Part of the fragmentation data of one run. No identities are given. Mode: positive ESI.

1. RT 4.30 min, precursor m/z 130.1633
STRONG (50-100%)	130.1632
MEDIUM (10-50%)	74.0260; 74.0988; 87.0068; 88.1148
WEAK (0-10%)	57.0719; 65.0853; 67.0565; 67.9775; 70.0672; 71.9315; 78.0013; 84.0470; 84.0835; 85.0672; 89.9427; 96.9518; 107.9539; 113.9673

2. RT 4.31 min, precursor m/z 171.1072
STRONG (50-100%)	55.0562; 72.0467; 83.0881; 89.0737; 111.0840; 125.1000
MEDIUM (10-50%)	69.0721; 93.0728; 107.0893; 153.0959
WEAK (0-10%)	79.0568; 81.0725; 81.8847; 83.0520; 89.9427; 100.1152; 111.0475; 115.9686; 121.8400; 130.9701; 148.9815; 160.2044; 171.1065

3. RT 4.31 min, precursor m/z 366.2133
STRONG (50-100%)	86.0991; 173.1340
MEDIUM (10-50%)	60.0465; 87.0581; 120.0846; 166.0919; 201.1297
WEAK (0-10%)	67.0562; 67.9888; 93.0731; 107.0522; 126.0259; 128.1111; 207.1190; 211.1402; 235.1143; 236.2963; 243.1411; 356.2717

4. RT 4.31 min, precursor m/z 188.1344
STRONG (50-100%)	111.0839; 125.1000; 153.0961
MEDIUM (10-50%)	55.0562; 69.0722; 83.0883; 93.0729; 107.0890; 171.1060
WEAK (0-10%)	126.1193; 182.1260; 183.8082

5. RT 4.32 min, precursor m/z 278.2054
STRONG (50-100%)	97.0678; 115.0790
MEDIUM (10-50%)	55.0562; 57.0355; 69.0721; 79.0567; 81.0723; 101.0630; 123.0840; 125.0637; 125.1000; 143.0750; 189.1181; 215.1344
WEAK (0-10%)	53.0232; 59.0512; 67.0565; 69.0361; 83.0881; 91.0574; 95.0881; 97.1043; 99.0475; 105.0728; 107.0888; 109.0683; 111.0473; 165.0957; 169.0902; 173.0436; 201.0538; 207.1443; 219.0633; 222.9720

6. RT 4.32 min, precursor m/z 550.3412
STRONG (50-100%)	72.0830; 86.0991
MEDIUM (10-50%)	74.0623; 101.0741; 120.0846; 145.1016; 166.0915; 173.0974; 185.1707; 213.1669; 314.2175; 338.1791; 367.2444
WEAK (0-10%)	55.0561; 56.0514; 70.0674; 84.0471; 84.0830; 177.8486; 197.1342; 207.2148; 237.1311; 296.2051; 303.3109; 312.2105; 385.2562; 532.3279

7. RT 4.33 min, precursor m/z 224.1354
STRONG (50-100%)	93.0728; 224.1352
MEDIUM (10-50%)	58.0672; 71.0514; 79.0567; 91.0570; 121.0686; 126.0259; 165.0599
WEAK (0-10%)	53.0407; 60.0829; 73.8791; 77.0409; 95.0521; 99.0472; 103.0577; 105.0480; 113.9676; 119.0529; 141.9637; 155.9794; 159.9746; 164.0424; 177.9617; 206.0554

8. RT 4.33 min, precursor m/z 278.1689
STRONG (50-100%)	97.0679; 115.0791
MEDIUM (10-50%)	55.0562; 69.0720; 97.1043; 101.0628; 123.0845; 125.0637; 143.0746; 169.0910; 189.1171
WEAK (0-10%)	57.0355; 59.0512; 67.0564; 79.0565; 81.0723; 83.0882; 85.0311; 91.0571; 95.0885; 99.0474; 100.9796; 105.0731; 109.0683; 111.0479; 125.1002; 127.0795; 150.8497; 201.8797; 215.1340

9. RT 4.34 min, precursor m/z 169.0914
STRONG (50-100%)	81.0724; 109.0682
MEDIUM (10-50%)	79.0567; 111.0475; 123.0842
WEAK (0-10%)	55.0561; 67.0563; 69.0356; 71.0512; 85.0676; 95.0522; 95.0886; 99.0834; 107.0889; 109.1041; 111.0836; 127.0792; 151.0800; 169.0913

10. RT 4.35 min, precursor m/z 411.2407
STRONG (50-100%)	180.1073
MEDIUM (10-50%)	107.0524; 138.0956; 168.1070; 274.1518
WEAK (0-10%)	79.0567; 108.0840; 120.0844; 121.0922; 123.0717; 150.0959; 162.0962; 214.1289; 305.1951; 411.2396

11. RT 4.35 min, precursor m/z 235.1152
STRONG (50-100%)	191.0873; 217.1037; 235.1148
MEDIUM (10-50%)	86.0990; 147.0962; 173.0760; 189.1080
WEAK (0-10%)	55.0197; 58.0672; 91.0571; 95.0522; 116.0534; 118.0687; 120.0845; 124.0908; 141.0590; 145.0805; 146.0889; 146.1009; 161.1124; 174.0840; 202.0801

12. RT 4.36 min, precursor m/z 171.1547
STRONG (50-100%)	72.0466; 83.0880; 89.0736; 111.0839; 125.1000; 171.1544
MEDIUM (10-50%)	55.0561; 69.0720; 89.9425; 93.0725; 107.0888; 130.9704; 148.9814; 153.0958
WEAK (0-10%)	70.0670; 71.9316; 79.0568; 81.0724; 83.0519; 94.0673; 100.1151; 107.9537; 111.0475

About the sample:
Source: Mus musculus
MS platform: Q Exactive
Title: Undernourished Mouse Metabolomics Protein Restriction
